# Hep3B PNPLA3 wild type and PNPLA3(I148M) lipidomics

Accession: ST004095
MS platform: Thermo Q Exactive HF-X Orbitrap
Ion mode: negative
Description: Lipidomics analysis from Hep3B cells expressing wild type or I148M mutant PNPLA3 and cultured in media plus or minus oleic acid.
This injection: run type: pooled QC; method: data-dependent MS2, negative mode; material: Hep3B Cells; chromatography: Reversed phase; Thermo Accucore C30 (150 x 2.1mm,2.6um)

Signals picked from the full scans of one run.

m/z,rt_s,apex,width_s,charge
302.8284,892,2.8e4,2,-
1306.8434,892,2.2e4,3,-
219.9833,892,1.6e4,5,-
425.4002,892,1.4e4,5,-
1029.8734,892,1.6e4,1,-
1036.5700,892,1.5e4,2,-
733.5584,893,1.6e4,6,-
214.6162,893,2.7e4,2,-
847.6266,893,1.9e4,7,-
207.9305,893,5.9e4,2,-
233.9303,893,3.6e4,2,-
719.5860,893,1.6e4,5,-
803.5893,894,2.7e4,6,-
224.8798,895,1.9e4,20,-
1219.8033,895,2.6e4,5,-
826.6413,896,1.6e4,7,-
709.6465,896,1.5e4,8,-
859.5833,896,1.4e4,8,-
241.9958,897,1.7e4,9,-
804.6285,897,1.9e4,2,-
1169.7553,897,1.4e4,6,-
1248.7705,897,2.6e4,5,-
867.5941,897,2.4e4,10,-
829.6014,897,1.8e4,8,-
1065.9933,897,1.6e4,9,-
875.6860,897,3.0e4,10,-
1220.8053,897,2.2e4,3,-
676.5888,898,3.2e4,6,1
1168.7515,898,3.1e4,7,-
220.8770,898,3.0e4,18,-
1096.8561,898,1.6e4,15,-
1246.7649,898,7.0e4,6,-
222.8777,898,3.9e4,20,-
868.6022,898,1.7e4,5,-
1173.8004,898,1.7e4,5,-
302.8308,898,2.1e4,8,-
815.6040,898,1.7e4,11,-
678.5481,898,1.4e4,12,-
1132.7710,899,8.7e4,4,1
820.6075,899,3.5e4,12,-
832.6510,899,3.1e4,6,-
777.5484,899,1.9e4,14,-
218.8774,899,1.8e4,12,-
876.6885,899,1.8e4,12,1
649.5136,899,1.6e4,11,-
514.8925,899,1.5e4,4,-
1382.7377,899,1.5e4,4,-
1247.7676,899,4.8e4,6,-
214.6120,899,3.5e4,5,-
1314.7521,899,3.4e4,4,1
468.4503,899,1.4e4,9,-
866.5902,899,4.6e4,8,-
858.6696,899,1.5e4,3,-
805.6438,900,6.2e4,9,1
1095.8531,900,1.9e4,12,-
216.8792,900,2.7e4,11,-
709.6465,900,1.6e4,16,-
747.5674,900,1.4e4,1,-
804.6297,900,2.2e4,4,-
821.6112,900,1.9e4,7,-
782.5708,900,1.8e4,7,-
789.5484,901,2.4e4,2,-
777.6342,901,1.6e4,14,-
226.9944,901,1.5e4,20,-
219.8782,901,2.7e4,25,-
468.4500,901,1.6e4,19,-
1038.6774,901,1.4e4,6,-
214.6084,902,2.9e4,3,-
302.8338,902,1.8e4,4,-
926.6107,902,1.7e4,3,-
853.5635,902,1.6e4,4,-
762.6002,902,2.3e4,5,-
249.9778,903,1.2e5,1,-
207.9306,903,3.9e4,1,-
233.9302,903,3.7e4,1,-
840.6575,903,6.1e4,6,1
872.6833,903,4.5e4,6,-
838.5581,903,3.2e4,6,-
866.6305,903,2.6e4,6,1
1162.7378,903,1.8e4,10,-
736.5847,903,1.6e4,11,-
815.6036,903,1.5e4,7,-
214.6115,904,3.1e4,3,-
839.5620,904,1.9e4,9,-
979.6349,904,1.6e4,8,-
1482.9036,904,7.5e4,5,1
783.6376,904,4.1e4,11,-
911.6490,904,2.8e4,12,-
719.5864,904,1.9e4,8,-
741.5682,904,1.4e4,7,-
873.6827,905,2.7e4,6,-
1161.7346,905,3.0e4,9,-
906.5455,905,1.9e4,5,-
302.8273,905,1.9e4,3,-
1381.8565,906,9.7e4,6,1
784.6426,906,2.2e4,11,-
751.5152,907,5.4e4,7,-
785.5892,907,2.4e4,12,-
1384.8677,907,1.6e4,6,-
725.5001,907,3.4e4,5,-
750.5217,907,1.8e4,7,-
302.8353,908,1.4e4,2,-
752.5189,908,2.3e4,7,-
302.8293,908,1.6e4,2,-
912.6520,908,1.5e4,13,-
1280.8283,909,8.6e4,6,-
784.5863,909,5.6e4,12,-
1194.7736,909,4.3e4,6,-
658.5154,909,2.6e4,5,-
446.9056,909,2.0e4,9,-
482.4658,909,1.4e4,2,-
1196.7827,909,1.9e4,5,-
227.9817,909,1.5e4,4,-
207.9306,909,2.9e4,1,-
726.5037,909,1.7e4,5,-
214.6079,909,2.7e4,5,-
1281.8317,909,4.3e4,5,-
1195.7762,910,3.0e4,6,-
726.6241,910,1.7e4,2,-
1018.7333,910,1.5e4,4,-
1279.8248,910,1.2e5,5,-
657.5120,910,5.5e4,6,-
613.5049,910,2.4e4,5,-
1142.7344,910,1.8e4,4,1
614.5082,910,1.6e4,4,-
262.9759,910,2.2e4,18,-
824.6093,910,1.7e4,6,-
685.5345,910,1.5e4,9,-
249.9778,911,1.2e5,1,-
207.9307,911,3.6e4,1,-
1221.7518,911,3.5e4,5,1
1106.7562,911,3.7e4,6,-
293.1758,911,3.0e4,16,-
259.0009,911,1.8e4,18,-
1288.7364,912,2.0e4,7,-
641.5272,912,1.6e4,5,-
1220.7487,912,5.2e4,5,-
683.5277,912,1.1e5,8,1
682.5303,912,3.1e4,9,-
1234.0426,912,1.4e4,4,1
285.0651,912,1.4e4,13,-
1107.7607,912,2.8e4,6,1
232.9863,912,2.4e4,15,-
610.5609,912,1.7e4,13,-
656.5131,913,2.1e4,11,-
1260.0568,913,2.0e4,4,1
655.5076,914,3.5e4,5,-
223.0280,914,3.3e4,14,-
209.0037,914,1.8e4,16,-
242.9432,915,7.4e4,16,-
1286.0725,915,3.0e4,5,-
226.9654,915,2.7e4,8,-
332.9218,915,1.4e4,21,-
249.9635,915,3.5e4,15,-
1165.9880,915,2.5e4,21,-
439.4154,915,1.8e4,20,-
313.0783,915,1.6e4,15,-
754.5757,915,1.4e4,10,-
203.0596,915,1.5e4,12,-
1287.0762,915,2.8e4,4,1
214.6041,915,2.2e4,6,-
815.6451,916,1.5e4,7,-
486.9964,916,1.4e4,7,-
341.0039,916,1.9e4,14,-
864.5743,916,1.6e4,5,-
970.7206,916,1.6e4,5,-
294.9529,916,1.5e4,10,-
310.9309,917,5.9e4,20,-
304.9138,917,2.4e4,14,-
288.9363,917,1.4e4,10,-
710.5469,917,8.3e4,7,1
1016.7255,917,8.2e4,5,-
581.5266,917,2.2e4,9,-
316.9476,917,5.8e4,47,-
708.5467,917,4.0e4,7,-
206.9881,917,1.5e4,4,-
777.5300,917,5.3e4,8,-
384.9352,917,5.2e4,21,-
378.9183,917,3.9e4,33,-
702.5445,917,2.3e4,5,-
343.9948,917,2.0e4,16,-
219.1750,917,1.5e4,7,-
814.6417,917,3.2e4,6,-
690.5396,917,2.5e4,5,1
906.6344,917,1.9e4,7,1
302.8327,917,1.4e4,11,-
511.4730,917,1.4e4,8,-
264.9343,917,1.4e4,23,-
1017.7289,918,5.2e4,5,1
302.8273,918,1.6e4,5,-
689.5361,919,5.8e4,5,-
730.5673,919,1.4e4,6,-
778.5318,919,2.4e4,7,-
212.9104,919,2.2e4,7,-
596.5623,919,3.2e4,4,-
820.6071,919,2.4e4,6,-
1208.7887,919,1.5e4,6,-
758.5706,919,1.1e5,7,1
452.9227,919,2.2e4,27,-
1068.6870,920,2.3e4,4,-
214.6099,920,2.2e4,3,-
801.5315,920,2.1e4,3,-
271.0157,920,3.2e4,8,-
733.5463,920,2.8e4,4,1
835.6078,920,2.2e4,5,-
1069.6905,920,1.9e4,5,-
757.6227,921,2.0e4,15,-
728.5603,921,1.0e5,7,1
824.6617,921,3.4e4,5,1
1188.7540,921,1.6e4,8,-
249.9778,921,1.0e5,1,-
871.6713,921,7.6e4,6,1
869.6774,921,3.1e4,12,-
1032.7207,922,4.2e4,4,1
938.6560,922,1.8e4,5,-
737.5813,922,1.5e4,13,-
846.6237,922,7.2e4,21,-
819.6510,922,3.6e4,17,-
939.6590,922,1.7e4,4,-
249.9779,922,1.3e5,1,-
207.9306,922,3.1e4,1,-
1187.7507,923,2.4e4,9,-
224.8799,923,1.6e4,13,-
818.6481,924,1.0e5,17,-
820.5877,924,4.1e4,4,1
1466.9085,925,6.4e4,6,1
872.6374,925,2.3e4,18,-
214.6087,926,1.4e4,4,-
762.6008,928,2.9e4,21,-
820.6075,928,1.9e4,5,-
847.6261,928,4.0e4,17,-
846.5641,928,1.4e4,6,-
816.6133,929,2.2e4,17,-
218.8775,929,1.5e4,10,-
677.5450,930,2.5e4,16,-
302.8328,930,1.4e4,3,-
808.5865,930,5.5e4,5,1
214.6048,930,2.2e4,5,-
1132.7735,930,1.6e4,6,1
841.6606,930,1.4e4,5,-
207.9307,930,5.0e4,2,-
233.9303,930,3.3e4,1,-
990.7102,930,7.4e4,6,1
1265.8369,931,5.8e4,5,-
1370.8592,931,5.5e4,6,1
840.6575,931,3.1e4,6,-
665.5921,931,1.2e5,6,-
944.7046,931,1.5e4,4,-
654.5598,931,4.1e4,5,-
1264.8335,931,1.2e5,5,-
1369.8571,932,7.4e4,6,-
666.5956,932,3.1e4,5,-
681.5792,932,2.7e4,4,1
1095.8534,932,2.4e4,12,1
910.6547,932,2.2e4,12,-
1266.8397,932,2.0e4,5,-
618.5833,932,1.7e4,5,-
238.9317,932,1.5e4,10,-
908.6429,932,1.4e4,4,-
733.5799,932,8.6e4,6,1
868.6060,933,1.9e4,8,-
679.6082,933,1.8e4,5,-
656.5605,933,1.6e4,8,-
890.6395,933,1.3e5,5,1
678.6040,933,3.1e4,5,-
214.6048,933,2.2e4,3,-
1182.7754,933,2.0e4,6,-
848.6225,933,2.0e4,7,1
690.5656,934,2.4e4,5,-
622.5780,935,5.5e4,4,1
730.5763,935,1.9e4,6,-
708.5677,935,2.0e4,5,-
655.5635,935,2.7e4,8,-
736.5855,935,1.7e4,22,-
592.5675,936,1.9e4,5,1
628.5440,937,3.9e4,5,1
735.5830,937,3.3e4,24,-
1425.8825,937,1.5e4,3,1
214.6013,939,2.2e4,3,-
719.5868,939,1.9e4,8,-
783.6392,939,2.5e4,4,1
1192.7937,939,4.6e4,6,1
239.9898,939,1.4e4,2,-
872.6166,940,1.0e5,6,-
874.6245,940,2.1e4,3,-
859.5865,940,2.1e4,12,-
221.8784,940,1.9e4,20,-
763.6046,940,1.6e4,5,-
1053.6959,940,5.1e4,4,-
911.6514,940,2.3e4,8,-
681.5789,941,7.6e4,5,-
892.6445,941,5.4e4,13,-
707.5946,941,7.9e4,4,-
682.5735,941,5.9e4,5,1
239.1284,941,2.9e4,2,-
1178.7784,941,2.5e4,5,1
673.4811,941,2.3e4,7,-
1016.7251,942,8.6e4,5,1
1052.6932,942,5.6e4,5,-
873.6200,942,5.3e4,7,-
738.5815,942,3.1e4,5,-
219.8782,942,2.6e4,23,-
784.5875,942,1.9e4,3,-
769.6227,942,6.5e4,6,1
782.6105,942,6.0e4,3,-
204.9398,942,2.1e4,18,-
214.6074,942,6.5e4,3,-
1028.8691,942,4.3e4,8,-
1154.7785,942,3.3e4,4,1
759.6345,942,1.7e4,4,-
520.9100,942,1.5e4,16,-
708.5982,943,4.2e4,5,-
212.9986,943,3.9e4,8,-
329.0467,943,3.5e4,15,-
761.6382,943,2.1e4,3,-
923.6635,943,7.1e4,7,-
308.9978,943,2.3e4,4,-
209.0037,943,1.9e4,6,-
802.5601,943,1.7e4,6,-
808.6676,943,7.8e4,5,-
764.6034,943,3.4e4,2,-
223.0279,943,3.1e4,19,-
810.6014,943,2.4e4,3,-
216.8791,943,2.4e4,26,-
893.6474,944,4.3e4,7,-
693.6513,944,3.3e4,9,-
313.0783,944,2.8e4,3,-
523.5091,944,2.7e4,6,-
714.6234,944,6.4e4,8,-
1670.3495,944,5.3e4,8,-
302.8303,944,4.6e4,6,-
761.6014,944,4.6e4,5,-
652.5884,944,3.4e4,2,-
249.9777,944,1.1e5,1,-
922.6600,944,1.0e5,6,-
792.6124,944,5.3e4,13,-
293.1759,944,3.2e4,6,-
484.9995,945,3.6e4,16,-
994.6533,945,6.2e4,11,-
214.4189,945,2.3e4,7,-
482.4660,945,1.8e4,1,-
927.6689,945,5.9e4,7,-
809.6708,945,4.2e4,5,-
677.5450,945,3.0e4,2,-
847.6452,946,2.9e4,4,-
509.4933,946,2.7e4,3,-
993.6502,946,1.2e5,12,-
987.6329,946,3.9e4,14,-
239.1287,946,3.0e4,4,-
761.6388,946,2.1e4,2,-
214.6057,946,7.7e4,6,-
1671.3526,946,5.1e4,6,-
1061.6370,946,5.7e4,7,-
308.9977,946,2.8e4,3,-
713.6202,946,1.2e5,9,-
781.6079,946,8.1e4,10,-
796.5859,946,3.2e4,4,-
219.8782,946,2.6e4,6,-
339.1998,946,2.2e4,2,-
609.5572,947,3.8e4,3,-
1129.6235,947,3.0e4,11,-
747.6154,947,2.7e4,12,-
815.6040,947,2.6e4,7,-
233.9303,947,2.3e4,4,-
204.9398,948,2.0e4,3,-
302.8332,948,3.8e4,3,-
302.8234,948,2.5e4,2,-
797.6021,948,9.8e4,72,-
1062.6402,948,3.8e4,12,-
1055.6199,948,3.1e4,11,-
858.1352,948,2.2e4,2,-
872.6198,948,1.7e4,2,-
850.4072,948,4.3e4,10,-
857.2160,948,2.7e4,2,-
865.0369,949,4.4e4,11,-
467.4465,949,4.2e4,20,-
776.5446,949,2.8e4,5,-
866.0559,949,2.7e4,2,-
851.3952,949,2.5e4,4,-
709.6459,949,1.8e4,2,-
1672.3566,949,3.5e4,6,-
840.5733,949,3.1e4,5,-
523.5093,949,2.9e4,2,-
793.6265,950,6.8e4,14,1
1123.6074,950,2.8e4,3,-
777.6340,950,2.6e4,6,-
425.3999,950,2.1e4,5,-
677.5440,950,2.5e4,6,-
482.4658,950,2.0e4,7,-
214.6032,951,6.3e4,3,-
439.4153,951,2.7e4,9,-
209.0037,951,2.0e4,12,-
866.5891,952,4.7e4,6,-
859.6342,952,2.8e4,5,-
934.5778,952,1.9e4,2,-
1168.7835,952,6.4e4,6,-
870.6670,952,2.6e4,4,-
1401.8719,952,2.2e4,3,-
851.3950,952,2.0e4,4,-
302.8335,952,3.6e4,4,-
